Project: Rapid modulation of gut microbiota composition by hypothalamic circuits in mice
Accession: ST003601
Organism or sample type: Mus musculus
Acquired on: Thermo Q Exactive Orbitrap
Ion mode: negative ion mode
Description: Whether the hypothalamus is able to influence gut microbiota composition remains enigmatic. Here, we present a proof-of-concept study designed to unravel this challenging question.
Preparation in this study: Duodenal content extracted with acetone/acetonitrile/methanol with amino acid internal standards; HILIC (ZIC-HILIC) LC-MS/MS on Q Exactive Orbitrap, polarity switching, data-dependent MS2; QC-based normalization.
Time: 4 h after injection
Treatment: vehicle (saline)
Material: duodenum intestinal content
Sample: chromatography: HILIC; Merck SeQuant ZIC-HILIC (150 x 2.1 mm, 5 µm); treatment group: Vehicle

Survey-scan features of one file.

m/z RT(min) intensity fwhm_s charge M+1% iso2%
74.9404 0.29 2.1e4 29 - - -
108.9032 0.35 1.3e5 42 - - -
130.9585 0.35 1.0e5 42 - - -
152.8847 0.35 6.4e4 39 - - -
104.9550 0.35 6.3e4 42 - - -
222.8961 0.40 2.9e4 23 - - -
119.9871 0.40 2.3e4 29 - - -
137.9063 0.40 2.3e4 23 - - -
181.9482 0.40 2.1e4 20 - - -
208.9349 0.45 5.6e4 41 - - -
147.0311 0.45 4.8e4 42 - - -
207.0516 0.45 3.2e4 39 - - -
173.0829 0.45 2.7e4 33 - - -
112.8973 0.45 2.2e4 20 - - -
177.9139 0.45 2.0e4 36 - - -
150.0319 0.45 1.6e4 23 - - -
92.9287 0.51 4.0e5 39 - - -
94.9259 0.51 2.9e5 39 - - -
182.9765 0.51 1.2e5 46 - - -
110.9003 0.51 9.4e4 39 - - -
330.9186 0.51 6.4e4 41 - - -
229.0130 0.51 5.0e4 29 - - -
278.8571 0.51 2.3e4 26 - - -
280.8539 0.51 2.0e4 20 - - -
62.0014 0.51 1.7e4 20 - - -
84.0211 0.51 1.6e4 20 - - -
156.0322 0.51 1.5e4 23 - - -
177.9068 0.56 1.2e5 39 - - -
223.9004 0.56 6.5e4 42 - - -
150.8877 0.56 6.4e4 39 - - -
172.8689 0.56 4.6e4 39 - - -
85.0048 0.56 3.6e4 33 - - -
152.9969 0.56 2.9e4 29 - - -
186.0426 0.56 2.4e4 23 - - -
191.1082 0.56 2.3e4 29 - - -
101.9822 0.56 1.9e4 20 - - -
118.0241 0.56 1.8e4 23 - - -
66.0097 0.62 3.7e5 26 - - -
91.0270 0.62 1.2e5 20 - - -
166.0552 0.62 2.5e4 23 - - -
181.9004 0.62 2.5e4 23 - - -
229.9375 0.62 2.3e4 20 - - -
93.0101 0.67 1.2e5 20 - - -
72.9932 0.67 7.7e4 42 - - -
112.9557 0.67 1.7e4 23 - - -
132.9930 0.73 6.3e5 29 - - -
182.9981 0.73 3.0e5 39 - - -
155.8752 0.73 2.5e4 20 - - -
182.9829 0.78 4.2e5 26 - - -
183.0054 0.78 1.0e5 13 - - -
337.2053 0.84 6.7e5 17 - - -
96.9607 0.84 8.9e4 46 - - -
565.2849 0.89 6.6e5 10 - - -
437.3637 0.89 4.7e5 17 - - -
423.2061 0.89 4.5e5 10 - - -
333.1710 0.89 1.5e5 20 - - -
405.1953 0.89 1.2e5 17 - - -
209.0665 0.89 2.5e4 24 - - -
219.0311 0.95 7.3e5 20 - - -
279.2329 0.95 5.2e5 17 - - -
407.2113 0.95 3.6e5 14 - - -
375.2758 0.95 3.5e5 10 - - -
377.1983 0.95 3.1e5 14 - - -
391.1785 0.95 2.5e5 17 - - -
363.1818 0.95 1.5e5 14 - - -
347.1868 0.95 1.3e5 17 - - -
365.1978 0.95 1.1e5 17 - - -
379.1764 0.95 9.6e4 57 - - -
327.2187 0.95 9.3e4 17 - - -
349.1660 0.95 8.4e4 20 - - -
255.2328 0.95 7.4e4 10 - - -
351.1823 0.95 6.5e4 20 - - -
91.9908 0.95 5.4e4 50 - - -
301.2385 0.95 4.4e4 17 - - -
393.1938 1.01 4.7e5 14 - - -
90.9813 1.01 1.6e5 24 - - -
158.9921 1.01 8.9e4 24 - - -
159.0673 1.01 7.2e4 63 - - -
135.9722 1.06 3.6e5 14 - - -
277.1226 1.06 3.6e5 14 - - -
515.2659 1.06 3.4e5 10 1 21 -
510.2526 1.06 2.9e5 10 1 27 -
96.0100 1.06 2.2e5 14 - - -
166.0155 1.06 2.1e5 17 - - -
124.5756 1.06 2.0e5 14 - - -
331.1221 1.12 5.3e5 20 - - -
540.3379 1.12 2.8e5 14 - - -
178.9782 1.12 2.3e5 27 - - -
313.0993 1.12 1.7e5 13 - - -
137.0005 1.12 7.3e4 23 - - -
115.0050 1.12 7.2e4 27 - - -
175.0033 1.12 4.5e4 20 - - -
84.9436 1.12 3.3e4 23 - - -
103.0411 1.18 6.9e5 10 - - -
141.9249 1.18 6.1e5 13 - - -
340.1187 1.18 4.3e5 17 - - -
138.0209 1.18 3.9e5 20 - - -
315.1273 1.18 3.8e5 10 - - -
435.2755 1.18 3.3e5 17 - - -
121.0057 1.18 2.9e5 13 - - -
185.0828 1.18 2.5e5 10 - - -
132.0501 1.18 1.7e5 13 - - -
134.8959 1.18 1.6e5 53 - - -
395.2080 1.18 1.4e5 40 - - -
118.0172 1.18 1.4e5 40 - - -
470.2761 1.18 1.0e5 17 - - -
140.0114 1.18 6.9e4 20 - - -
484.2735 1.18 6.8e4 13 - - -
129.0318 1.18 5.3e4 17 - - -
69.0094 1.18 4.3e4 20 - - -
61.9864 1.23 5.6e5 13 - - -
441.2410 1.23 4.9e5 17 1 28 28
222.0121 1.23 3.3e5 13 - - -
281.0988 1.23 2.8e5 17 - - -
140.9874 1.23 1.5e5 13 - - -
109.0420 1.23 8.2e4 20 - - -
136.0528 1.23 6.4e4 17 - - -
134.0008 1.29 4.5e5 20 - - -
218.9655 1.29 3.9e5 23 - - -
414.2134 1.29 3.3e5 10 - - -
436.2555 1.29 3.1e5 13 - - -
271.2274 1.29 2.9e5 13 - - -
450.2343 1.29 2.4e5 10 - - -
369.2284 1.29 2.0e5 13 - - -
351.2178 1.29 1.3e5 23 - - -
383.3533 1.29 1.3e5 13 - - -
355.3217 1.29 1.2e5 13 - - -
448.2188 1.29 8.0e4 13 - - -
63.9925 1.29 7.8e4 13 - - -
110.0009 1.29 7.0e4 89 - - -
490.2528 1.29 4.9e4 13 - - -
110.9770 1.29 4.6e4 13 - - -
163.0161 1.29 3.2e4 20 - - -
137.0256 1.34 7.0e5 17 - - -
287.0356 1.34 6.0e5 13 - - -
113.0258 1.34 4.8e5 20 - - -
285.1705 1.34 4.3e5 17 - - -
115.0414 1.34 3.9e5 17 - - -
387.2389 1.34 3.7e5 13 - - -
377.1580 1.34 3.3e5 17 - - -
182.9806 1.34 3.2e5 46 - - -
159.0674 1.34 2.8e5 17 - - -
349.2025 1.34 2.8e5 20 - - -
501.3213 1.34 2.1e5 10 - - -
145.0881 1.34 2.0e5 13 - - -
157.0517 1.34 1.5e5 36 - - -
367.2126 1.34 1.4e5 17 - - -
199.0984 1.34 1.3e5 20 - - -
348.1668 1.34 1.3e5 13 - - -
383.2076 1.34 9.4e4 33 - - -
471.3112 1.34 8.0e4 13 - - -
269.1392 1.34 7.6e4 13 - - -
381.1923 1.34 6.9e4 50 - - -
163.0264 1.34 4.4e4 20 - - -
145.0517 1.40 7.7e5 13 - - -
389.2547 1.40 5.6e5 10 - - -
144.9245 1.40 5.3e5 13 - - -
261.1341 1.40 5.2e5 16 - - -
133.0154 1.40 4.4e5 20 - - -
160.8430 1.40 4.0e5 46 - - -
162.8402 1.40 3.6e5 23 - - -
100.9346 1.40 2.3e5 26 - - -
283.1549 1.40 1.8e5 13 - - -
94.0054 1.40 1.8e5 26 - - -
365.1972 1.40 1.5e5 26 - - -
161.0465 1.40 1.5e5 16 - - -
214.1089 1.40 1.3e5 23 - - -
72.9932 1.40 5.3e4 13 - - -
293.1790 1.45 7.6e5 13 - - -
235.0649 1.45 6.9e5 13 - - -
195.0340 1.45 5.1e5 13 - - -
144.0676 1.45 3.9e5 10 - - -
191.0104 1.45 1.3e5 37 - - -
551.3030 1.45 1.2e5 17 - - -
565.2848 1.45 1.2e5 16 - - -
165.0315 1.45 8.5e4 93 - - -
434.2372 1.51 4.9e5 16 - - -
178.0519 1.51 4.6e5 26 - - -
263.0589 1.51 4.4e5 10 - - -
138.9719 1.51 3.9e5 16 - - -
79.9570 1.51 3.6e5 23 - - -
311.1688 1.51 3.1e5 13 - - -
118.9053 1.51 2.9e5 23 - - -
391.1796 1.51 2.8e5 17 - - -
116.9084 1.51 2.5e5 30 - - -
243.1238 1.51 2.2e5 10 - - -
153.0204 1.51 1.9e5 13 - - -
403.2345 1.51 1.8e5 16 - - -
142.0521 1.51 1.2e5 17 - - -
163.0411 1.51 1.1e5 26 - - -
126.9526 1.51 9.2e4 13 - - -
79.9556 1.51 9.2e4 43 - - -
443.2566 1.56 3.8e5 17 - - -
583.2954 1.56 3.7e5 13 - - -
251.0595 1.56 3.2e5 13 - - -
89.0304 1.56 2.6e5 23 - - -
87.0094 1.56 2.4e5 53 - - -
173.0464 1.56 2.0e5 26 - - -
203.0933 1.56 1.6e5 27 - - -
183.0052 1.56 1.5e5 20 - - -
495.2964 1.56 1.4e5 26 - - -
91.9910 1.56 1.3e5 27 - - -
89.0346 1.56 1.1e5 20 - - -
391.2703 1.56 9.2e4 13 - - -
82.9465 1.56 5.1e4 47 - - -
477.2496 1.62 5.4e5 10 - - -
188.9504 1.62 5.3e5 30 - - -
347.1867 1.62 4.4e5 13 - - -
736.5202 1.62 4.3e5 10 - - -
89.0480 1.62 4.1e5 23 - - -
89.0032 1.62 2.5e5 27 - - -
353.0337 1.62 1.8e5 13 - - -
511.3271 1.62 1.7e5 27 - - -
233.0491 1.62 1.4e5 16 - - -
186.0465 1.62 1.3e5 13 - - -
776.5173 1.62 1.2e5 13 - - -
399.2026 1.62 9.3e4 50 - - -
469.2804 1.67 6.2e5 13 - - -
385.1868 1.67 5.4e5 10 - - -
260.0231 1.67 4.3e5 13 - - -
261.0072 1.67 3.9e5 13 - - -
401.2188 1.67 3.0e5 27 - - -
471.2420 1.67 2.6e5 13 - - -
243.9680 1.67 2.1e5 30 - - -
144.9929 1.67 2.0e5 36 - - -
423.2752 1.67 1.8e5 40 - - -
273.0368 1.67 1.1e5 20 - - -
169.0630 1.67 6.5e4 13 - - -
188.0936 1.73 4.4e5 20 - - -
137.0367 1.73 3.1e5 20 - - -
152.9970 1.73 2.3e5 10 - - -
174.0782 1.73 2.0e5 17 - - -
133.0518 1.78 2.6e5 33 - - -
84.0096 1.78 2.3e5 10 - - -
379.2127 1.78 1.4e5 20 - - -
189.0778 1.78 1.1e5 33 - - -
159.0309 1.84 4.2e5 17 - - -
492.2781 1.84 3.2e5 13 - - -
99.0095 1.84 3.1e5 33 - - -
595.2754 1.84 2.2e5 20 - - -
140.0365 1.84 6.3e4 50 - - -
74.0330 1.89 7.6e5 10 - - -
152.9874 1.89 4.6e5 10 - - -
545.2778 1.89 4.2e5 13 - - -
499.2731 1.89 4.0e5 13 - - -
529.2830 1.89 3.4e5 13 - - -
389.0912 1.89 3.4e5 10 - - -
366.1015 1.89 3.4e5 13 - - -
629.3344 1.89 3.3e5 13 - - -
317.0335 1.89 3.2e5 13 - - -
237.0440 1.89 3.1e5 13 - - -
346.1695 1.89 3.1e5 13 - - -
543.2617 1.89 3.0e5 13 - - -
151.0444 1.89 2.9e5 16 - - -
309.1015 1.89 2.9e5 13 - - -
416.2118 1.89 2.3e5 10 - - -
276.0180 1.89 2.0e5 17 - - -
413.2181 1.89 1.7e5 30 - - -
417.2133 1.89 1.4e5 13 - - -
527.2677 1.89 1.2e5 33 - - -
321.0284 1.89 1.2e5 20 - - -
411.2024 1.89 1.2e5 33 - - -
571.2948 1.89 1.0e5 17 - - -
194.9895 1.89 7.4e4 76 - - -
223.0095 1.95 7.1e5 13 - - -
540.2985 1.95 6.4e5 13 - - -
222.0121 1.95 5.7e5 13 - - -
193.0182 1.95 5.2e5 13 - - -
180.8798 1.95 4.8e5 16 - - -
253.0174 1.95 4.5e5 13 - - -
541.3013 1.95 3.7e5 13 - - -
223.0165 1.95 2.3e5 13 - - -
148.9916 1.95 1.5e5 20 - - -
90.9816 1.95 1.1e5 63 - - -
75.0090 2.00 5.5e5 13 - - -
476.2468 2.00 2.2e5 16 - - -
165.0427 2.00 1.5e5 20 - - -
175.0257 2.06 6.3e5 20 - - -
124.9893 2.06 5.9e5 10 - - -
291.0352 2.06 3.2e5 13 - - -
478.3166 2.06 3.0e5 16 1 27 -
427.2561 2.06 2.9e5 16 - - -
157.0150 2.06 2.2e5 20 - - -
60.2541 2.06 2.1e5 10 - - -
287.0022 2.06 2.0e5 13 - - -
247.0757 2.06 1.9e5 20 - - -
412.1796 2.06 1.5e5 13 - - -
74.0249 2.11 2.3e5 10 - - -
300.9523 2.11 2.0e5 10 - - -
888.6791 2.11 2.0e5 13 - - -
383.1715 2.11 1.7e5 13 - - -
368.9366 2.11 1.2e5 13 - - -
302.9496 2.11 1.2e5 10 - - -
282.0546 2.11 1.0e5 10 - - -
157.8731 2.11 9.4e4 40 - - -
112.9911 2.11 8.6e4 23 - - -
193.0363 2.11 5.7e4 33 - - -
367.0872 2.17 4.1e5 23 - - -
631.3501 2.17 3.3e5 20 1 45 -
155.8753 2.17 2.1e5 36 - - -
90.9809 2.17 1.4e5 86 - - -
834.6319 2.17 1.3e5 17 - - -
862.6632 2.17 1.1e5 17 - - -
259.0043 2.17 7.1e4 17 - - -
149.0288 2.17 6.0e4 30 - - -
383.2300 2.17 5.6e4 13 - - -
187.0985 2.17 4.8e4 60 - - -
135.0212 2.17 4.6e4 69 - - -
841.5059 2.22 2.6e5 13 - - -
188.9505 2.22 2.4e5 33 - - -
510.2895 2.22 1.9e5 13 - - -
531.2986 2.22 1.8e5 36 - - -
493.2445 2.22 1.2e5 56 - - -
390.1957 2.22 1.2e5 20 - - -
73.9707 2.22 8.5e4 76 - - -
843.5169 2.22 8.1e4 13 - - -
239.0595 2.22 7.5e4 27 - - -
535.2178 2.22 7.4e4 13 - - -
530.2863 2.22 5.4e4 13 - - -
136.0528 2.22 5.2e4 26 - - -
188.0031 2.28 7.6e5 13 - - -
181.0516 2.28 5.1e5 13 - - -
349.0026 2.28 2.5e5 13 - - -
549.2689 2.28 1.7e5 13 - - -
645.3287 2.28 1.5e5 17 - - -
515.3046 2.28 1.2e5 26 - - -
442.1903 2.28 1.1e5 13 - - -
100.9346 2.28 1.1e5 17 - - -
140.0114 2.28 5.4e4 95 - - -
162.0320 2.28 4.2e4 56 - - -
253.0176 2.33 4.4e5 13 - - -
132.8691 2.33 4.1e5 56 - - -
202.0728 2.33 3.5e5 13 - - -
388.1798 2.33 3.1e5 17 - - -
229.0541 2.33 2.9e5 13 - - -
453.2128 2.33 2.8e5 10 - - -
229.1196 2.33 2.4e5 10 - - -
376.1437 2.33 2.3e5 17 - - -
117.0570 2.33 2.1e5 53 - - -
249.0076 2.33 1.6e5 13 - - -
173.0466 2.33 1.2e5 17 - - -
381.2286 2.33 9.9e4 23 - - -
138.0320 2.33 9.1e4 60 - - -
425.1813 2.33 7.6e4 43 - - -
379.0858 2.33 7.1e4 13 - - -
397.2456 2.33 6.3e4 20 - - -
356.1538 2.33 6.1e4 17 - - -
543.2619 2.33 4.9e4 23 - - -
375.2754 2.33 4.8e4 30 - - -
391.2698 2.33 4.6e4 33 - - -
136.0163 2.33 4.1e4 43 - - -
232.0652 2.39 7.4e5 13 - - -
793.5045 2.39 3.5e5 17 1 51 -
150.9814 2.39 2.8e5 13 - - -
242.9470 2.39 2.8e5 10 - - -
223.0576 2.39 2.2e5 10 - - -
540.3353 2.39 2.2e5 23 1 42 -
178.0004 2.39 1.8e5 10 - - -
169.0153 2.39 1.3e5 13 - - -
89.0289 2.39 1.2e5 27 - - -
298.9992 2.39 1.2e5 10 - - -
815.4877 2.39 1.2e5 13 - - -
374.1279 2.39 9.7e4 13 - - -
191.0203 2.39 9.4e4 26 - - -
162.8951 2.39 5.4e4 33 - - -
485.2206 2.39 4.1e4 13 - - -
136.8928 2.39 3.1e4 40 - - -
91.0014 2.44 4.9e5 33 - - -
196.9670 2.44 2.5e5 13 - - -
229.0060 2.44 1.8e5 17 - - -
481.2077 2.44 1.6e5 17 - - -
495.2235 2.44 1.3e5 13 - - -
124.0715 2.44 1.0e5 30 - - -
376.1798 2.44 6.0e4 30 - - -
451.1970 2.50 5.5e5 13 1 23 -
406.1579 2.50 5.0e5 13 - - -
445.2078 2.50 3.3e5 17 1 20 -
197.9761 2.50 3.1e5 13 - - -
538.3195 2.50 2.4e5 23 1 37 -
178.9665 2.50 2.3e5 13 - - -
489.2123 2.50 1.9e5 17 - - -
496.2356 2.50 1.8e5 33 - - -
79.9564 2.50 1.2e5 20 - - -
357.1780 2.50 8.3e4 20 - - -
126.0321 2.50 5.5e4 76 - - -
153.0316 2.50 5.3e4 36 - - -
109.0419 2.50 5.2e4 59 - - -
139.0160 2.50 3.9e4 46 - - -
343.1625 2.55 6.6e5 13 - - -
134.8663 2.55 2.2e5 56 - - -
431.2288 2.55 2.0e5 23 - - -
136.8643 2.55 1.1e5 56 - - -
579.3908 2.55 9.4e4 13 - - -
142.0520 2.55 9.1e4 33 - - -
80.9654 2.55 8.0e4 13 - - -
105.0204 2.55 7.8e4 17 - - -
237.0255 2.55 7.5e4 59 - - -
334.1326 2.55 5.8e4 26 - - -
271.0042 2.55 5.4e4 17 - - -
75.0090 2.61 7.7e5 13 - - -
